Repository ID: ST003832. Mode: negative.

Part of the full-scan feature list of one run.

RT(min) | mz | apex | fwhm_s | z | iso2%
7.96 | 211.035 | 9.6e4 | 39 | - | -
7.96 | 162.013 | 7.7e4 | 15 | - | -
7.96 | 313.005 | 6.9e4 | 45 | - | -
7.96 | 102.028 | 6.5e4 | 18 | - | -
7.96 | 443.014 | 6.5e4 | 21 | - | -
7.96 | 348.063 | 6.0e4 | 12 | - | -
7.96 | 261.942 | 5.8e4 | 16 | - | -
7.96 | 564.961 | 5.6e4 | 55 | - | -
7.96 | 400.074 | 5.5e4 | 33 | - | -
7.96 | 281.028 | 5.1e4 | 40 | - | -
7.99 | 172.949 | 4.0e5 | 4 | - | -
7.99 | 369.008 | 3.4e5 | 10 | - | -
7.99 | 160.026 | 2.6e5 | 27 | - | -
7.99 | 405.030 | 1.5e5 | 21 | - | -
7.99 | 191.012 | 1.3e5 | 15 | - | -
7.99 | 190.950 | 9.4e4 | 12 | - | -
7.99 | 168.031 | 6.7e4 | 17 | - | -
7.99 | 386.035 | 6.1e4 | 12 | - | -
7.99 | 366.040 | 5.5e4 | 18 | - | -
7.99 | 388.022 | 4.8e4 | 9 | - | -
8.01 | 406.993 | 1.1e5 | 14 | 1 | -
8.01 | 173.001 | 6.8e5 | 10 | - | -
8.01 | 112.988 | 5.1e5 | 6 | - | -
8.01 | 261.026 | 4.8e5 | 19 | 1 | -
8.01 | 207.015 | 3.8e5 | 21 | - | -
8.01 | 162.041 | 2.5e5 | 45 | - | -
8.01 | 88.988 | 2.5e5 | 36 | - | -
8.01 | 372.027 | 2.4e5 | 13 | - | -
8.01 | 361.023 | 1.9e5 | 14 | - | -
8.01 | 100.988 | 1.7e5 | 19 | - | -
8.01 | 388.034 | 1.4e5 | 15 | - | -
8.01 | 286.026 | 1.2e5 | 9 | - | -
8.01 | 387.038 | 1.0e5 | 10 | - | -
8.01 | 272.041 | 9.9e4 | 16 | - | -
8.01 | 250.987 | 9.0e4 | 16 | - | -
8.01 | 88.012 | 8.6e4 | 45 | - | -
8.01 | 216.032 | 8.0e4 | 43 | - | -
8.01 | 425.039 | 8.0e4 | 19 | - | -
8.01 | 409.064 | 7.3e4 | 27 | - | -
8.01 | 332.044 | 6.0e4 | 10 | - | -
8.01 | 380.038 | 5.9e4 | 6 | - | -
8.01 | 172.002 | 5.8e4 | 6 | - | -
8.01 | 346.059 | 5.1e4 | 10 | - | -
8.01 | 363.057 | 4.6e4 | 9 | - | -
8.04 | 170.053 | 4.8e5 | 13 | - | -
8.04 | 164.039 | 4.7e5 | 13 | - | -
8.04 | 164.981 | 1.9e5 | 16 | - | -
8.04 | 387.019 | 1.3e5 | 14 | - | -
8.04 | 378.037 | 1.2e5 | 19 | - | -
8.04 | 573.955 | 1.0e5 | 13 | - | -
8.04 | 325.019 | 9.3e4 | 16 | - | -
8.04 | 129.058 | 7.6e4 | 12 | - | -
8.04 | 376.034 | 6.6e4 | 13 | - | -
8.04 | 390.983 | 5.8e4 | 25 | - | -
8.04 | 263.041 | 5.5e4 | 7 | - | -
8.04 | 396.046 | 5.4e4 | 18 | - | -
8.04 | 461.024 | 5.3e4 | 6 | - | -
8.04 | 144.969 | 5.1e4 | 16 | - | -
8.05 | 433.080 | 2.1e5 | 9 | - | -
8.05 | 406.032 | 5.8e4 | 19 | - | -
8.06 | 344.032 | 6.9e5 | 9 | - | -
8.06 | 365.037 | 4.3e5 | 16 | - | -
8.06 | 287.022 | 3.6e5 | 12 | 1 | -
8.06 | 399.938 | 3.1e5 | 15 | 1 | -
8.06 | 338.045 | 1.7e5 | 18 | 1 | -
8.06 | 399.042 | 1.6e5 | 13 | - | -
8.06 | 333.028 | 1.3e5 | 15 | - | -
8.06 | 172.995 | 1.2e5 | 9 | - | -
8.06 | 179.020 | 1.1e5 | 18 | - | -
8.06 | 176.017 | 1.0e5 | 13 | - | -
8.06 | 335.028 | 9.9e4 | 13 | - | -
8.06 | 81.046 | 9.6e4 | 36 | - | -
8.06 | 403.063 | 8.8e4 | 4 | - | -
8.06 | 372.039 | 8.5e4 | 15 | - | -
8.06 | 327.017 | 7.9e4 | 10 | - | -
8.06 | 360.039 | 6.7e4 | 31 | - | -
8.06 | 415.020 | 6.4e4 | 9 | - | -
8.06 | 354.016 | 6.3e4 | 12 | - | -
8.06 | 389.018 | 5.9e4 | 13 | - | -
8.06 | 382.036 | 5.8e4 | 22 | - | -
8.06 | 369.032 | 5.7e4 | 6 | - | -
8.06 | 384.098 | 5.4e4 | 9 | - | -
8.06 | 408.083 | 5.3e4 | 9 | - | -
8.06 | 311.051 | 5.0e4 | 7 | - | -
8.08 | 343.053 | 3.9e5 | 10 | 1 | -
8.08 | 389.055 | 1.5e5 | 16 | - | -
8.08 | 423.042 | 8.3e4 | 7 | - | -
8.08 | 388.983 | 5.1e4 | 9 | - | -
8.08 | 279.060 | 4.6e4 | 3 | - | -
8.08 | 116.983 | 6.0e5 | 19 | - | -
8.08 | 351.039 | 5.3e5 | 12 | 1 | 37
8.08 | 287.052 | 4.6e5 | 12 | 1 | -
8.08 | 210.034 | 4.1e5 | 54 | - | -
8.08 | 403.557 | 3.6e5 | 12 | 1 | -
8.08 | 808.125 | 3.5e5 | 13 | 1 | -
8.08 | 379.033 | 3.3e5 | 21 | - | -
8.08 | 362.054 | 2.6e5 | 12 | - | -
8.08 | 409.080 | 2.4e5 | 6 | 1 | 15
8.08 | 204.015 | 2.1e5 | 15 | - | -
8.08 | 379.069 | 2.1e5 | 7 | - | -
